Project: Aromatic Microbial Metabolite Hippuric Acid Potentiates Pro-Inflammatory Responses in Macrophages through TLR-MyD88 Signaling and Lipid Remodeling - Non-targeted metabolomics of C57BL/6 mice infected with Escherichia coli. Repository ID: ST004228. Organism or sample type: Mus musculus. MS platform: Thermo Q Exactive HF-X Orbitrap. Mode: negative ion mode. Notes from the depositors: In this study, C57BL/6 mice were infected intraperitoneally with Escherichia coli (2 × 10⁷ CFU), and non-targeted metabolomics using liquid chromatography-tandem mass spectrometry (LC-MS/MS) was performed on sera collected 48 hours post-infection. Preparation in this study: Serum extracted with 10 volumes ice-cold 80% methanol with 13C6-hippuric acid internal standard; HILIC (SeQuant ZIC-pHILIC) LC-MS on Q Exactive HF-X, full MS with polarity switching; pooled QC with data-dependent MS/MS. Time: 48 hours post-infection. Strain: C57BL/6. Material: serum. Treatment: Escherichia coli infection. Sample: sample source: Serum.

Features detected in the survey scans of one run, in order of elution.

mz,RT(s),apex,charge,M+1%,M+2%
117.9287,540,2.1e5,-,-,-
390.9817,541,2.4e5,-,-,-
346.0758,541,2.2e5,-,-,-
76.9701,542,9.9e5,-,-,-
710.8180,542,7.3e5,-,-,-
80.9747,542,7.0e5,-,-,-
428.0675,542,4.0e5,-,-,-
671.1783,542,2.7e5,-,-,-
516.1212,542,2.1e5,-,-,-
424.0194,542,2.0e5,-,-,-
611.1622,542,1.9e5,-,-,-
209.9100,542,1.8e5,-,-,-
138.0197,543,3.1e6,-,-,-
195.0511,543,2.5e6,-,-,-
115.0764,543,1.6e6,-,-,-
449.1088,543,1.6e6,1,10,-
116.0353,543,1.2e6,1,4,-
147.0428,543,9.9e5,-,-,-
649.1961,543,9.2e5,1,22,-
325.1253,543,8.1e5,-,-,-
126.0032,543,7.0e5,-,-,-
186.0409,543,5.3e5,-,-,-
167.0211,543,5.0e5,-,-,-
657.1816,543,2.9e5,-,-,-
292.0588,543,2.9e5,-,-,-
81.0244,543,2.9e5,-,-,-
125.0107,543,2.8e5,-,-,-
505.0491,543,2.4e5,-,-,-
81.0252,543,2.2e5,-,-,-
157.0506,543,2.2e5,-,-,-
471.0906,543,2.1e5,-,-,-
145.0738,543,2.0e5,-,-,-
319.0272,544,1.3e6,-,-,-
506.0450,544,9.7e5,1,21,9
492.1453,544,7.9e5,1,25,-
142.4978,544,3.5e5,-,-,-
214.0488,544,3.0e5,-,-,-
306.0826,544,2.8e5,-,-,-
584.0227,544,2.1e5,-,-,-
114.0560,544,1.9e5,-,-,-
356.1500,545,3.7e5,1,18,-
107.0251,545,1.9e5,-,-,-
329.0871,545,1.6e5,-,-,-
151.0626,546,3.5e6,-,-,-
313.1132,546,2.5e6,1,11,-
152.0597,546,2.5e6,-,-,-
174.9567,546,1.8e6,-,-,-
101.0608,546,1.5e6,-,-,-
291.1313,546,1.1e6,1,12,-
101.0720,546,3.4e5,-,-,-
115.9207,546,3.0e5,-,-,-
272.0890,546,2.3e5,-,-,-
170.0459,546,2.3e5,-,-,-
125.0356,546,2.3e5,-,-,-
493.1201,546,2.0e5,-,-,-
481.1645,546,1.7e5,-,-,-
157.1234,548,1.7e6,-,-,-
87.0452,548,1.1e6,-,-,-
263.0092,548,5.2e5,-,-,-
144.0668,548,4.9e5,1,17,-
231.0624,548,4.2e5,-,-,-
227.0440,548,1.9e5,-,-,-
244.9873,548,1.7e5,-,-,-
191.0198,549,2.6e6,-,-,-
102.0560,549,2.2e6,1,4,-
194.9059,549,1.8e6,-,-,-
167.0438,549,1.1e6,1,12,-
129.0323,549,4.6e5,-,-,-
328.0587,549,3.5e5,-,-,-
175.0612,549,2.9e5,-,-,-
660.2937,549,2.6e5,-,-,-
152.5346,549,2.6e5,-,-,-
439.8595,549,1.9e5,-,-,-
327.0132,549,1.7e5,-,-,-
91.0221,550,2.7e6,-,-,-
147.0489,550,1.4e6,1,15,-
252.0185,550,8.6e5,1,11,-
314.0972,550,5.9e5,1,15,-
103.0531,550,5.5e5,-,-,-
156.9461,550,4.0e5,-,-,-
150.0592,550,2.3e5,-,-,-
107.0665,550,2.1e5,-,-,-
345.0235,550,1.9e5,-,-,-
190.0180,551,9.6e5,-,-,-
245.0126,551,3.2e5,-,-,-
106.0694,551,3.0e5,-,-,-
188.1041,551,2.4e5,-,-,-
133.0520,551,2.2e5,-,-,-
315.0943,551,2.2e5,-,-,-
238.0392,551,2.1e5,-,-,-
341.1087,551,1.9e5,-,-,-
173.0568,552,3.1e6,1,6,-
76.9701,552,9.3e5,-,-,-
155.0350,552,4.7e5,-,-,-
175.0473,552,4.2e5,-,-,-
168.0278,552,3.2e5,-,-,-
243.0624,552,2.4e5,-,-,-
132.0414,552,1.9e5,-,-,-
134.0491,552,1.7e5,-,-,-
261.0729,553,4.6e5,-,-,-
320.0112,553,3.3e5,-,-,-
89.0357,553,2.2e5,-,-,-
87.0451,554,1.1e6,-,-,-
103.9989,554,6.2e5,-,-,-
152.0023,554,2.2e5,-,-,-
204.0513,554,1.9e5,-,-,-
267.0723,555,3.7e5,1,12,-
173.0026,555,1.7e5,-,-,-
131.0462,557,2.4e6,1,4,-
116.9285,557,1.7e6,-,-,-
336.8986,557,6.5e5,-,-,-
245.0528,557,2.6e5,-,-,-
305.0116,557,2.0e5,-,-,-
272.8834,558,1.0e6,-,-,-
195.9058,558,5.5e5,1,10,-
198.9544,558,4.4e5,-,-,-
220.0650,558,4.1e5,-,-,-
268.0498,558,3.9e5,-,-,-
232.9248,558,3.5e5,-,-,-
276.9317,558,2.4e5,-,-,-
265.0830,558,2.2e5,-,-,-
192.9114,558,2.1e5,-,-,-
396.8653,558,2.1e5,-,-,-
173.9575,558,2.1e5,-,-,-
350.8607,558,2.0e5,1,38,-
213.0172,558,1.9e5,-,-,-
172.9579,559,2.1e6,-,-,-
174.9566,559,1.7e6,-,-,-
193.0354,559,1.6e6,1,6,-
76.9700,559,1.0e6,-,-,-
314.9069,559,6.5e5,-,-,-
170.9970,559,6.2e5,-,-,-
258.9211,559,5.3e5,-,-,-
154.9474,559,3.5e5,-,-,-
180.9000,559,2.6e5,-,-,-
896.9070,559,2.4e5,2,106,-
410.8949,559,2.1e5,-,-,-
311.1688,559,2.0e5,-,-,-
273.8833,559,2.0e5,-,-,-
236.9295,560,3.3e6,-,-,-
158.9521,560,3.1e6,-,-,-
80.9747,560,3.0e6,-,-,-
298.0240,560,2.6e6,1,8,4
143.1077,560,1.9e6,-,-,-
87.0451,560,1.0e6,-,-,-
316.0345,560,8.9e5,1,10,9
78.9591,560,7.9e5,-,-,-
205.0718,560,7.9e5,1,8,-
332.9175,560,6.9e5,1,17,12
296.8962,560,6.8e5,-,-,-
254.9401,560,4.3e5,-,-,-
237.9290,560,2.7e5,1,24,-
340.9031,560,2.0e5,-,-,-
238.9263,560,1.9e5,-,-,-
282.0054,560,1.8e5,-,-,-
182.0588,560,1.8e5,-,-,-
392.8844,560,1.7e5,-,-,-
335.9023,560,1.6e5,-,-,-
266.0341,561,6.4e5,-,-,-
242.0437,561,2.6e5,-,-,-
130.0509,562,3.2e5,-,-,-
244.0592,562,1.7e5,-,-,-
214.0488,563,2.2e6,1,5,-
274.0029,563,2.0e6,-,-,-
258.9919,563,1.5e6,1,9,4
116.9285,563,1.3e6,-,-,-
89.0244,563,9.2e5,-,-,-
182.0436,563,9.0e5,-,-,-
142.0509,563,6.2e5,-,-,-
296.0381,563,4.4e5,-,-,-
116.0717,563,4.3e5,-,-,-
334.0269,563,2.8e5,-,-,-
147.0299,564,3.0e6,-,-,-
259.0130,564,6.4e5,-,-,-
136.0436,566,1.2e6,-,-,-
115.0400,566,9.5e5,-,-,-
283.1049,566,8.4e5,1,11,-
247.0937,566,7.0e5,1,9,-
563.2215,566,6.7e5,1,21,-
160.0333,566,5.8e5,1,14,-
616.1332,566,4.7e5,1,33,-
265.0194,566,2.1e5,-,-,-
128.9922,566,2.0e5,-,-,-
300.0491,567,4.3e5,-,-,-
275.0063,567,1.8e5,-,-,-
245.0780,567,1.7e5,-,-,-
247.0815,567,1.7e5,-,-,-
104.0353,568,3.6e6,1,3,-
101.0608,568,1.4e6,-,-,-
74.0247,568,6.5e5,-,-,-
166.0292,568,5.4e5,-,-,-
278.0006,568,5.4e5,-,-,-
131.0349,568,4.8e5,-,-,-
342.9966,568,3.7e5,-,-,-
218.0671,568,3.5e5,-,-,-
327.0724,568,3.1e5,-,-,-
285.9864,568,1.9e5,-,-,-
382.1007,569,1.6e6,1,14,-
108.0424,569,1.1e6,-,-,-
162.0489,569,9.0e5,-,-,-
254.0341,569,7.2e5,1,10,-
818.8559,570,2.4e6,2,90,-
175.0247,570,8.3e5,-,-,-
250.0582,570,8.2e5,1,12,-
87.0088,570,7.1e5,-,-,-
409.1743,570,3.7e5,-,-,-
246.0055,570,2.7e5,-,-,-
397.9888,570,2.3e5,-,-,-
305.9956,570,1.9e5,-,-,-
138.0196,571,2.9e6,-,-,-
137.0406,571,2.8e6,-,-,-
111.5080,571,7.0e5,-,-,-
545.5674,571,6.8e5,3,96,-
408.9233,571,5.0e5,2,38,-
79.9574,571,2.6e5,-,-,-
91.0505,571,2.4e5,-,-,-
225.0232,571,2.4e5,-,-,-
156.0302,572,7.4e5,1,8,12
357.1041,572,4.2e5,1,17,-
89.0374,572,1.7e5,-,-,-
131.0825,574,1.7e6,-,-,-
101.0244,574,1.5e6,-,-,-
326.9612,574,5.4e5,-,-,-
99.0451,574,3.6e5,-,-,-
212.9627,574,3.3e5,-,-,-
244.9762,574,2.3e5,-,-,-
154.0121,574,2.0e5,-,-,-
404.9385,574,1.8e5,-,-,-
422.9493,574,1.7e5,-,-,-
334.9472,574,1.7e5,-,-,-
163.0498,574,1.6e5,-,-,-
248.9838,575,9.9e5,-,-,-
111.0087,575,7.8e5,-,-,-
233.0780,575,3.8e5,-,-,-
192.9883,575,1.9e5,-,-,-
343.0201,575,1.9e5,-,-,-
209.9739,575,1.8e5,-,-,-
154.9986,575,1.7e5,-,-,-
205.9605,576,3.6e5,-,-,-
207.9559,576,1.7e5,-,-,-
174.9567,577,2.0e6,-,-,-
113.0244,577,1.1e6,-,-,-
73.0295,577,1.0e6,-,-,-
130.0000,577,4.6e5,-,-,-
768.3316,577,2.6e5,2,83,-
203.0674,578,5.5e5,-,-,-
274.1046,578,3.0e5,-,-,-
138.0196,579,3.1e6,-,-,-
115.0764,579,1.5e6,-,-,-
157.0142,579,7.6e5,-,-,-
196.0704,579,5.6e5,-,-,-
356.9761,579,3.1e5,-,-,-
278.9986,579,2.2e5,-,-,-
348.0539,579,1.8e5,-,-,-
349.1842,579,1.7e5,-,-,-
172.9579,580,1.6e6,-,-,-
101.0608,580,1.4e6,-,-,-
87.0451,580,1.1e6,-,-,-
73.0295,580,1.0e6,-,-,-
174.0521,580,9.3e5,-,-,-
89.0244,580,9.2e5,-,-,-
229.0119,580,4.7e5,-,-,-
648.2005,580,4.0e5,1,32,-
99.0087,580,3.5e5,-,-,-
163.0401,580,3.0e5,-,-,-
113.0244,581,1.3e6,1,6,-
96.9697,583,1.4e6,-,-,-
78.9591,583,4.1e5,-,-,-
181.0507,583,2.0e5,-,-,-
174.0520,584,1.9e6,1,6,-
168.9907,584,6.1e5,-,-,-
300.0491,584,3.0e5,-,-,-
230.9970,585,2.6e6,1,8,4
113.0244,585,1.3e6,-,-,-
130.0000,585,1.1e6,-,-,-
275.0322,585,7.0e5,-,-,-
246.9682,585,2.6e5,-,-,-
107.0502,585,2.6e5,-,-,-
129.0193,586,1.7e6,1,5,-
251.0038,586,6.8e5,1,5,-
328.9811,586,5.9e5,1,9,16
258.0385,586,4.3e5,-,-,-
100.9856,586,3.6e5,-,-,-
282.9895,586,3.0e5,-,-,-
103.0400,586,2.9e5,-,-,-
171.0412,586,2.2e5,-,-,-
327.9848,586,1.8e5,-,-,-
93.0346,587,3.4e6,-,-,-
222.0079,587,2.6e5,-,-,-
275.1251,587,2.3e5,-,-,-
250.0074,587,2.0e5,-,-,-
172.9579,588,2.6e6,-,-,-
89.0244,588,8.8e5,-,-,-
85.0295,588,7.0e5,-,-,-
177.0405,588,4.4e5,-,-,-
210.0286,588,1.9e5,-,-,-
156.9461,589,5.2e5,-,-,-
297.0091,589,1.9e5,-,-,-
121.0295,590,1.4e6,-,-,-
76.9701,592,7.9e5,-,-,-
374.9867,592,4.0e5,-,-,-
233.0781,592,2.3e5,-,-,-
143.1078,593,1.9e6,-,-,-
260.9988,593,6.0e5,-,-,-
239.0344,593,6.0e5,1,5,-
152.0353,593,4.3e5,-,-,-
243.0238,593,1.8e5,-,-,-
247.0309,594,1.7e6,-,-,-
210.0078,594,3.1e5,-,-,-
250.9466,594,3.1e5,-,-,-
269.0129,594,2.0e5,-,-,-
122.0247,594,2.0e5,-,-,-
172.9579,595,2.0e6,-,-,-
105.0378,595,1.5e6,-,-,-
143.9156,595,6.3e5,-,-,-
124.0073,595,5.2e5,-,-,-
166.0146,595,4.3e5,-,-,-
227.9369,595,2.7e5,-,-,-
166.0177,595,1.7e5,1,21,-
399.0465,596,2.8e5,1,16,-
149.0276,596,2.8e5,-,-,-
166.9961,596,2.7e5,-,-,-
73.0295,597,6.7e5,-,-,-
229.0119,597,5.5e5,1,8,-
140.0117,597,3.8e5,-,-,-
96.9697,598,2.9e6,-,-,-
116.9285,598,2.4e6,-,-,-
121.0295,598,1.3e6,-,-,-
76.9700,598,7.8e5,-,-,-
260.0889,598,2.3e5,-,-,-
196.9386,598,1.9e5,-,-,-
361.0074,601,3.0e5,-,-,-
234.9236,601,2.8e5,-,-,-
283.0299,601,2.0e5,-,-,-
78.9590,602,3.3e6,-,-,-
174.9470,602,3.2e6,-,-,-
140.0118,602,1.6e6,-,-,-
252.9244,602,1.3e6,-,-,-
234.9138,602,9.3e5,-,-,-
196.8947,602,8.1e5,-,-,-
312.8913,602,5.0e5,-,-,-
177.0404,602,4.9e5,-,-,-
279.0722,602,3.9e5,-,-,-
330.9019,602,3.0e5,-,-,-
355.0885,602,2.1e5,-,-,-
299.0150,602,1.9e5,-,-,-
424.0495,602,1.7e5,-,-,-
175.9465,602,1.7e5,-,-,-
314.8803,603,1.4e6,-,-,-
133.0142,603,1.4e6,-,-,-
333.0594,603,7.3e5,1,12,-
274.8724,603,4.9e5,-,-,-
277.0330,603,4.7e5,-,-,-
96.9602,603,3.6e5,-,-,-
421.0661,603,3.4e5,1,19,-
323.0621,603,3.1e5,1,12,-
314.8893,603,2.5e5,-,-,-
374.8469,603,2.3e5,-,-,-
272.9241,603,1.7e5,-,-,-
276.8953,603,1.7e5,-,-,-
236.9028,604,1.5e6,-,-,-
394.8466,604,5.3e5,-,-,-
296.8694,604,3.2e5,-,-,-
237.9888,604,2.7e5,-,-,-
255.9130,604,2.1e5,-,-,-
352.8904,605,2.7e5,-,-,-
105.0192,605,2.5e5,-,-,-
360.8763,605,1.9e5,-,-,-
325.0776,605,1.7e5,-,-,-
84.0091,606,3.5e6,-,-,-
216.9285,606,1.5e6,-,-,-
314.0190,606,5.2e5,-,-,-
272.9338,606,4.8e5,-,-,-
474.8130,606,3.8e5,-,-,-
199.9693,608,1.5e6,-,-,-
390.9006,608,1.4e6,-,-,-
197.8950,608,5.7e5,1,14,-
158.9253,608,5.2e5,-,-,-
205.0353,608,4.5e5,-,-,-
316.8691,608,4.0e5,-,-,-
432.8567,608,2.7e5,-,-,-
554.7796,608,2.6e5,-,-,-
294.9277,608,2.4e5,-,-,-
182.9969,608,2.3e5,-,-,-
93.0346,609,3.5e6,-,-,-
610.8006,609,8.7e5,-,-,-
652.7571,609,3.2e5,-,-,-
398.8862,609,2.5e5,-,-,-
512.8232,610,2.9e6,1,4,5
91.0221,610,2.4e6,1,4,5
412.8825,610,1.1e6,-,-,-
436.8280,610,5.2e5,-,-,-
488.8777,610,4.0e5,-,-,-
246.9918,610,3.9e5,-,-,-
534.8054,610,3.7e5,-,-,-
370.9107,610,2.4e5,-,-,-
446.8204,610,2.4e5,-,-,-
194.9422,610,2.1e5,-,-,-
203.0674,610,2.0e5,-,-,-
89.0244,611,1.4e6,-,-,-
